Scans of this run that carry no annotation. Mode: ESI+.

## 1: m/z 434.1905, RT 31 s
strong (>30%): 434.1900
medium (5-30%): 169.1105 306.0937 213.8391 201.0778 307.1427 392.8806 175.9792 391.0216 376.1488 215.1179 350.1562
weak (<5%): 181.8480 365.0968 99.0444 170.0963 192.9007 209.0926

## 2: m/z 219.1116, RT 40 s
strong (>30%): 217.1041 219.1124 135.0458
medium (5-30%): 86.0984 202.1210 194.9724 183.0616 149.0097 153.0752 200.1026 175.0004 169.9195 175.0779 174.1175 156.1029

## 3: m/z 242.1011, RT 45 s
strong (>30%): 242.0982
medium (5-30%): 161.1620 108.9588 183.1705 126.0910 225.8727 178.0814 168.9286 212.9198 172.0426 190.9600 195.0929 170.9410 223.2419

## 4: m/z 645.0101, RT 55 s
strong (>30%): 602.0389 645.0128 363.0396 578.9172 362.0422 217.0165 576.1783 584.5662 588.7325 368.8364 215.0869 512.9752 518.0048 568.1444 275.0184 453.1108 338.8771 538.1763

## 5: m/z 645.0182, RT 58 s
strong (>30%): 229.0891 419.9467 578.8301 412.9256 472.8201 540.3053 147.9969 259.9803 461.9597 639.2545 203.0653 287.0037 627.0681 410.1854 408.9841 587.0356 638.1248

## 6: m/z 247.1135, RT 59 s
strong (>30%): 247.1173
medium (5-30%): 215.0916 141.0658 239.0421 150.0484 237.1473 153.0220 215.9465 228.0819 193.0797 201.8958 238.9067 128.9642 155.9884 158.9736 213.0162

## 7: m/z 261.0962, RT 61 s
strong (>30%): 187.0290 167.0257 162.1082 86.0999 114.9613 216.0812 116.0474 217.0770 213.9712
medium (5-30%): 196.9585

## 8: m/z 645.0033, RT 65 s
strong (>30%): 602.0049 427.1293 464.2513 576.0144 389.4022 443.1330 436.4056 183.0828 407.0379 474.1311 420.3121 499.9361 461.1711 414.7624 463.9616 622.0308 174.0801

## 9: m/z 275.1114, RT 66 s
strong (>30%): 275.1118
medium (5-30%): 105.0079 149.0109 198.9578 91.0505 259.1156 182.9988 158.1100
weak (<5%): 257.1922 198.0220 246.9868 231.0864 210.9162 246.9191 269.0061

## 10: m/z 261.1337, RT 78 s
strong (>30%): 261.1311
medium (5-30%): 190.0332 238.9497 149.0816 184.9512 86.0974 244.1141 158.0483 205.0019 109.0957
weak (<5%): 216.1210 255.8891 209.0268 258.9192

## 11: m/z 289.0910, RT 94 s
strong (>30%): 289.0893
weak (<5%): 231.0831 232.9210 150.9297 205.9975 227.0534 272.1227 160.0751 201.9733 207.0501 275.9331 256.9200 181.8758 228.9554 265.1019 278.9239 287.1199 283.3457

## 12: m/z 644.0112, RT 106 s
strong (>30%): 644.0100
medium (5-30%): 640.9999 604.9347 185.9517 470.9136 313.8376 334.7906 519.8931 456.3559 591.0145 513.9839 319.1095 601.9154 537.8507 553.1056 585.9041 642.0133 480.7718

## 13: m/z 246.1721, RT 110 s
strong (>30%): 246.1753
medium (5-30%): 155.0681 201.0839 177.0102 91.0548 201.1011 210.9185 85.0280

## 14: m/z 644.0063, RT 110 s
strong (>30%): 644.0051
medium (5-30%): 83.0214 529.0966 407.0356 521.9899 129.1006 430.0296 514.3118 144.1196 333.8432 452.4994 514.0320 618.9612 503.8587 566.6309 602.0210 619.9600 445.0502

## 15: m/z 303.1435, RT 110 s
strong (>30%): 303.1424
medium (5-30%): 171.1173 238.0094 301.0995 230.9926 111.0429 254.0048 297.0438 128.0522 246.0640 273.1282 200.0349 248.7201 260.9603 301.1560 276.8929 294.9774 202.0885

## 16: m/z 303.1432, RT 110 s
strong (>30%): 303.1388
medium (5-30%): 267.0999 158.1188 211.0039 297.0266 192.9010 262.0820 263.9059
weak (<5%): 220.8166 301.1347

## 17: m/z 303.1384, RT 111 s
strong (>30%): 303.1414
medium (5-30%): 169.1373 170.9007 158.1214 163.0738 216.8793 139.0067 206.0985 223.0609 215.9072 279.0708 173.0482 178.1191 273.0316 137.1293 189.9929 213.0918 245.8902

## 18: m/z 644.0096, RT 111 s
strong (>30%): 644.0145
medium (5-30%): 484.9047 569.9511 176.1080 278.9886 377.0614 463.0322 489.5185 561.8342 579.5084 641.5076 366.0314 391.0157 311.9442 595.5045 603.0231 472.8741 329.0705

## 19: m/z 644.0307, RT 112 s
strong (>30%): 396.4789 597.2170 562.2584 615.9829 398.7172 261.0410 266.9835 332.9211 641.0054 477.9748 610.9847 255.0311 310.9537 639.9696 483.8517 237.0111 622.0383

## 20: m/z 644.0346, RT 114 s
strong (>30%): 640.9958 202.9650 507.3905 489.7676 622.0313 505.9888 514.0538 602.0297 223.1130 239.0735 369.1067 597.9700 461.4556 493.0197 535.1115 392.8774 445.1691
medium (5-30%): 348.8261

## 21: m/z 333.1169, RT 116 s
strong (>30%): 333.1140
medium (5-30%): 317.1236 275.1034 172.9174 229.7745 256.8903 204.0121 291.9063 207.0492 282.9121 286.9123 187.0023 235.0492 227.1945 230.0769 131.0001 249.0422 329.1364

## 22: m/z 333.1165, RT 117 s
strong (>30%): 333.1143
medium (5-30%): 231.0784 331.0538 277.9961 275.0449 170.0997 201.1317 318.1067 252.1802 277.1137 194.0432 196.9071 275.0996
weak (<5%): 169.0541 289.1609

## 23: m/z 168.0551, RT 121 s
strong (>30%): 168.0542
medium (5-30%): 84.9590 139.0531 148.0567 144.0016 126.0420 162.0073 102.9778 150.9883
weak (<5%): 113.0200 98.9729 116.9652 125.9851 159.0303 144.9591 126.1309 126.9881 126.1146

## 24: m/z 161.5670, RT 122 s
strong (>30%): 139.0522 126.0465 148.0559 135.0502
medium (5-30%): 100.9930 145.0183 117.0406 100.0747 113.0360 143.0023 139.9846

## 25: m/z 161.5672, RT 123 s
strong (>30%): 139.0539 126.0453 148.0587 119.0009
medium (5-30%): 135.0482 137.0137 118.1354 145.0164 159.0468 143.1454 157.0153 107.0467 100.9942 137.0428 116.9705 110.1180 117.0399 114.9490

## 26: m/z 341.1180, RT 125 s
strong (>30%): 341.1196
medium (5-30%): 297.1541 305.1123 253.0989 279.1553 144.1033 192.9647 213.1191 270.9241 295.0928 101.0611 209.0769 118.1403 256.0533 298.1221 215.0920 237.0800 195.1243

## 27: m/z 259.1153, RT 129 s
strong (>30%): 259.1152
medium (5-30%): 206.0555 128.0861 231.1428 237.0697 192.0448 172.0712 197.0778 232.8642 198.1836 188.0749 121.0576 212.9168 215.1234 218.0950 180.0957 219.0962

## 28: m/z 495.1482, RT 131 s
strong (>30%): 495.1511
medium (5-30%): 479.2370 133.0867 480.2199 449.7974 375.2503 465.1720 493.2229 152.1127 265.0891 311.1020 338.1666 151.0358 474.0304 324.1518 177.0639 219.0884 247.9781

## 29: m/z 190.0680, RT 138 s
strong (>30%): 190.0682
medium (5-30%): 161.0657 139.0513 148.0537
weak (<5%): 168.0542 146.0576 175.0299 177.0565 144.0471 100.9915 178.0585 111.0785 147.0357 133.0359 181.0405 149.1090 149.0827 167.9806

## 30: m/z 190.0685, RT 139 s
strong (>30%): 190.0688
medium (5-30%): 161.0651 168.0561 126.0413 146.0670 166.9807 147.0314 139.0465
weak (<5%): 150.8992 148.0596 145.0186 116.9647 166.1155 148.9308 181.0359

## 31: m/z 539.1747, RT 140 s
strong (>30%): 539.1756
medium (5-30%): 419.2298
weak (<5%): 537.1610 439.2470 495.5541 393.2186 189.0772 266.1263 433.0652 136.0788 373.9224 490.0160 239.0860 529.7081 341.1036 308.9450 391.1909 426.0700

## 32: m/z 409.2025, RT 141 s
strong (>30%): 409.2074 391.1921 407.1848
medium (5-30%): 392.1992 278.1178 320.7197 325.1283 241.1787 212.0795 361.1474 363.4367 276.9925 396.1646 131.0627 297.0406 202.0050 113.0591 245.0066

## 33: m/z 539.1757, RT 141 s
strong (>30%): 539.1750
medium (5-30%): 419.2297
weak (<5%): 420.2266 149.0186 262.9187 460.3243 473.1516 445.5046 525.2710 536.2648 402.1196 439.2357 221.1423 351.7517 493.1754 437.0620 391.1942 221.0141

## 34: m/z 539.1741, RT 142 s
strong (>30%): 539.1718 271.0336
medium (5-30%): 156.0098 419.2234
weak (<5%): 272.0371 429.5191 526.2654 420.2241 156.1649 428.3924 345.0016 454.9366 537.2267 169.0339 227.0309 243.1211 456.1159 409.1737

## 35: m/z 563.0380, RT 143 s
strong (>30%): 293.0143
medium (5-30%): 294.0182 311.0249 295.0109 156.0143
weak (<5%): 271.0338 283.1771 309.6727 370.0095 435.4789 561.1276 364.0151 443.1762 281.0403 323.0643 397.2517 482.2581 199.9469

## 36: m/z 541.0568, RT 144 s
strong (>30%): 271.0328 156.0122
medium (5-30%): 272.0336 108.0449
weak (<5%): 273.0265 539.1738 157.0138 92.0488 158.0125 539.2454 523.2418 419.2241 270.8250 287.1472 177.9768 481.2510

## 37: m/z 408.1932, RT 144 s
strong (>30%): 408.1924
medium (5-30%): 363.1617 319.1322 364.1612 275.1117 217.1150
weak (<5%): 261.1331 305.1540 391.1934 137.1645 207.0190 321.1329 341.1129 389.1777

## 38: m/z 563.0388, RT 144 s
strong (>30%): 293.0146
medium (5-30%): 294.0152 311.0285 271.0312 344.9967 295.0168
weak (<5%): 335.1310 321.0573 205.0845 79.0536 165.0696 312.0284 446.1623 441.0780 292.8834 284.9115 401.0274 490.9274

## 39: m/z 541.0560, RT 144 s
strong (>30%): 271.0320 156.0114
medium (5-30%): 272.0349 273.0283
weak (<5%): 157.0119 271.1259 444.8662 272.9908 274.0330 533.6612 409.1761 155.9814

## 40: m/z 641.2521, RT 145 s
strong (>30%): 371.2276
medium (5-30%): 133.0850 156.0117 372.2302 89.0596 271.0325 177.1124
weak (<5%): 221.1384 373.2411 327.2043 283.1786 272.0330 178.1210 157.0149 134.0920 131.0706 265.1653 273.0262

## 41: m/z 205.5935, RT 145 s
strong (>30%): 161.0660 183.0789
medium (5-30%): 139.0511 148.0561 126.0443 163.0265 184.0802 145.0165 174.0745 181.0380 152.0611 163.0602 189.0422 195.0294 164.0335 82.0966 107.0282
weak (<5%): 189.0674

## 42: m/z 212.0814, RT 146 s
strong (>30%): 212.0818
medium (5-30%): 183.0797 161.0671 139.0526
weak (<5%): 148.0570 174.0728 160.0523 163.0261 147.0379 117.0407 138.0430 205.0447 207.0549 162.0636 124.8831 135.0542 152.0581 190.0698

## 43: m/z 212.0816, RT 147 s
strong (>30%): 212.0806
medium (5-30%): 183.0772 161.0676 139.0516 148.0575 190.0669 207.0508
weak (<5%): 146.0404 168.0608 184.0771 138.0544 153.0879 162.0117 147.0453 177.0329 120.0287 191.0656 146.0162

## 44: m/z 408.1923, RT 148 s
strong (>30%): 408.1922 349.1843
medium (5-30%): 350.1863
weak (<5%): 351.1921

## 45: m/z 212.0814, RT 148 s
strong (>30%): 212.0813
medium (5-30%): 161.0641 183.0822 181.0475
weak (<5%): 185.9330 138.1307 174.0675 189.0456 143.9583 185.0757 195.0765 160.0450 205.0133 139.8884 162.0067 163.0254 194.0781 84.9602

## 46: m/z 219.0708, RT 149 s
strong (>30%): 219.0710 190.0689
medium (5-30%): 155.0498 168.0513 163.0346 169.0541 173.1072 181.0656 205.9514 161.0658 212.9641 148.0573 183.0357 161.0945 132.0427
weak (<5%): 194.9884 217.1088 131.0732

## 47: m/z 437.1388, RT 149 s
strong (>30%): 437.1394
medium (5-30%): 435.2178
weak (<5%): 435.1422 266.8868 283.0271 236.0625 248.0894 279.0889 413.4818 303.1890 340.1844 434.5264 230.0359 248.0343 358.2324 379.2004 342.9193 389.9556

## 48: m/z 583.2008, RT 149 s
strong (>30%): 583.1996
medium (5-30%): 463.2546 481.2567 567.2781
weak (<5%): 464.2543 512.0392 86.1020 404.1403 216.0913 142.9428 490.5418 166.0723 508.5898 581.2241 415.8951 483.2855 515.8797 125.9338

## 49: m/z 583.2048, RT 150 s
strong (>30%): 583.2040
medium (5-30%): 463.2556 142.9401 482.2976 270.9366 110.0641 464.2550 437.6950 213.0531 413.9737 439.0262 521.0482 385.1590 432.5037 425.7840 109.0029 300.0730 463.1093

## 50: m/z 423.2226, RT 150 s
strong (>30%): 421.1672 423.2250
medium (5-30%): 363.1646 391.1951
weak (<5%): 287.9481 145.1078 364.1659 391.0125 130.9582 150.0578 358.8076 388.4734 134.0179 259.1411 421.0159 397.2228 187.9937 293.1147

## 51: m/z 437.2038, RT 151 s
strong (>30%): 435.2213 349.1848
medium (5-30%): 379.1927 327.1371 87.0425 319.0860 350.1798 184.0447 207.0958 331.1386 375.2100 178.0867 227.0187 253.0724 331.2221 98.9831 347.1747 435.3150

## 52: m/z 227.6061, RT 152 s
strong (>30%): 205.0922 161.0650 183.0789 163.0286
medium (5-30%): 207.0553 139.0523 145.0172 225.0646 181.0381 189.0454 148.0576 206.0975 205.0423 174.0702 152.0638
weak (<5%): 184.0794 126.0476 137.0131

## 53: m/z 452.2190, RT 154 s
strong (>30%): 452.2191 393.2102
medium (5-30%): 394.2143

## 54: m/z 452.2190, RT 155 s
strong (>30%): 452.2187 393.2097
medium (5-30%): 394.2123
weak (<5%): 395.2185

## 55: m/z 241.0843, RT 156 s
strong (>30%): 241.0839
medium (5-30%): 168.0556 161.0695 212.0820 190.0705 155.0493 146.0421 184.1718 203.0750 117.0364 140.0597 200.9781 183.0875 133.0326 163.0304 232.1825 104.0449 204.8910

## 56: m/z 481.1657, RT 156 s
strong (>30%): 481.1638
medium (5-30%): 479.2462 423.1604
weak (<5%): 178.1197 232.0480 479.1756 222.0772 251.1298 277.1156 263.2451 105.0684 136.0733 189.9729 336.1235 162.0899 247.0857 378.0679 207.0090

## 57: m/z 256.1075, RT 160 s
strong (>30%): 256.1080
medium (5-30%): 205.0897 161.0647 183.0788 139.0504 168.0546 227.1084 146.0434 159.0500 196.0885 251.0746
weak (<5%): 174.0730 177.0493 234.0943 181.0344 189.0436 152.0596 147.0422

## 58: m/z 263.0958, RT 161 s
strong (>30%): 263.0957
medium (5-30%): 159.0493 181.0681 203.0762 234.0977 161.0628 190.0631 241.0883 221.0689 103.0415 148.0595 251.0274 130.0675 133.0340 154.0264 198.0041 212.0811 167.0445

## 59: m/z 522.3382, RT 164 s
strong (>30%): 503.3062 520.3330 133.0861 89.0598
medium (5-30%): 504.3094 177.1125 221.1385 505.3114
weak (<5%): 522.3399 271.1309 134.0900 265.1661 309.1920 87.0445 459.2816 353.2174 415.2554 131.0706

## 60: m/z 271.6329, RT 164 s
strong (>30%): 249.1180 207.0543
medium (5-30%): 251.0809 227.1060 163.0275 233.0697 205.0928 189.0430 161.0674 196.0837 183.0784 174.0706 181.0390 145.0178 89.0605 240.1135 252.0818
weak (<5%): 218.1065

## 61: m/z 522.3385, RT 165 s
strong (>30%): 503.3069 520.3329 133.0862 89.0600
medium (5-30%): 177.1128 504.3094 221.1387 522.3389
weak (<5%): 505.3120 134.0905 309.1915 459.2783 265.1641 87.0443 131.0711 415.2552 90.0635 271.1309

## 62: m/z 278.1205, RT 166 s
strong (>30%): 278.1203
medium (5-30%): 168.0539 205.0904 183.0779 161.0647 207.0522 251.0797
weak (<5%): 196.0877 227.1054 146.0428 159.0586 174.0721 225.0856 233.0759 234.0954 155.0474 160.0437 145.0210

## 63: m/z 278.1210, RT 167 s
strong (>30%): 278.1213 183.0787
medium (5-30%): 227.1053 161.0667 159.0484 207.0539 205.0932 174.0718 168.0553 189.0433 146.0448 249.1120 203.0724 247.1028 177.0457 196.0850 256.0838 139.0589

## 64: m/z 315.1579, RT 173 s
strong (>30%): 315.1569
medium (5-30%): 251.0803 293.1465 207.0549 277.0945 218.1008 163.0280
weak (<5%): 233.0711 89.0595 271.1339 145.0162 249.1172 189.0436 240.1134 174.0733 205.0920 139.0521 278.1004

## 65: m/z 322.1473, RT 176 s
strong (>30%): 322.1466
medium (5-30%): 183.0801 161.0665 166.0925 218.1040 251.0777 89.0599 225.0902 133.0171 145.0176 203.0706 205.0920 240.1112 181.0654
weak (<5%): 247.1009 173.0632 133.0852 155.0491

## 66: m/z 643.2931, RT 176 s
strong (>30%): 643.2955 641.2988
weak (<5%): 641.1704 640.9979 277.0906 189.0372 583.2905 251.0813 381.6563 566.6988 585.3062 417.9564 297.1283 601.9285 623.1468 328.0853 584.5757 154.0798

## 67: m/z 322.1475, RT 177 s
strong (>30%): 322.1492 164.0705 168.0541
medium (5-30%): 136.0768 182.0816 247.0995 205.0970 191.0951 89.0606 146.0450 218.1028 181.0417 174.0753 183.0870 203.0762 127.9762
weak (<5%): 277.0884 188.1070

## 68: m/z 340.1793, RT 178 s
strong (>30%): 340.1790
weak (<5%): 338.1721 89.0594 144.0745 166.0905 337.6793 338.6682 188.1084 177.1149 337.1750 316.1682

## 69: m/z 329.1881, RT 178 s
strong (>30%): 89.0599 133.0858 144.0784 166.0909 188.1061
medium (5-30%): 177.1140 221.1369 175.0965 210.1129 232.1368 178.1168
weak (<5%): 87.0414 283.1687 145.0820 122.0646 142.0932 90.0634 173.0832

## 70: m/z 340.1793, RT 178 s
strong (>30%): 340.1790
medium (5-30%): 338.1737
weak (<5%): 89.0605 133.0861 338.6683 251.0756 166.0903 144.0852 177.1121 188.1059 207.0599 210.1141

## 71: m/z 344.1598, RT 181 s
strong (>30%): 344.1642
medium (5-30%): 168.0595 173.0795 181.0616 89.0577 103.0401 163.0317 291.1139 207.0569 103.0756 297.1060 133.0827 321.1252 122.1077 131.0744 151.0636 285.8943 262.1294

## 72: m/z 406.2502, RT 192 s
strong (>30%): 133.0862 89.0597 177.1126 155.0996
medium (5-30%): 221.1387 102.0674 199.1247 80.0547 124.0805 146.0939 87.0427 164.1041
weak (<5%): 243.1524 168.1073 178.1163 107.0706 134.0880 131.0717

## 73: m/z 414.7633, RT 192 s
strong (>30%): 89.0600 133.0857 177.1122
medium (5-30%): 188.1048 166.0911 199.1264 413.2091 144.0787 221.1383 155.0988 406.2509 210.1178 265.1660 146.0928 134.0877 232.1313 309.1967 87.0399

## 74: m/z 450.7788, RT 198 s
strong (>30%): 133.0862 89.0596 177.1118
medium (5-30%): 155.0992 221.1389 80.0556 199.1246 102.0693 124.0799 146.0952 87.0431 243.1518 265.1667
weak (<5%): 168.1093 111.0740 175.1000 134.0900 103.0392

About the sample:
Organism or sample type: Homo sapiens
Instrument: maXis
Study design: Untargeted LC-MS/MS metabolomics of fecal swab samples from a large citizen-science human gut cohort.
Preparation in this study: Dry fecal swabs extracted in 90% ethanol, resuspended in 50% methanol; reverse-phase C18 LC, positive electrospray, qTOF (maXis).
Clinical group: unhealthy (not otherwise specified)
Extract: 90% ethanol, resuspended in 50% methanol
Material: feces
Title: AmericanGut3K dataset
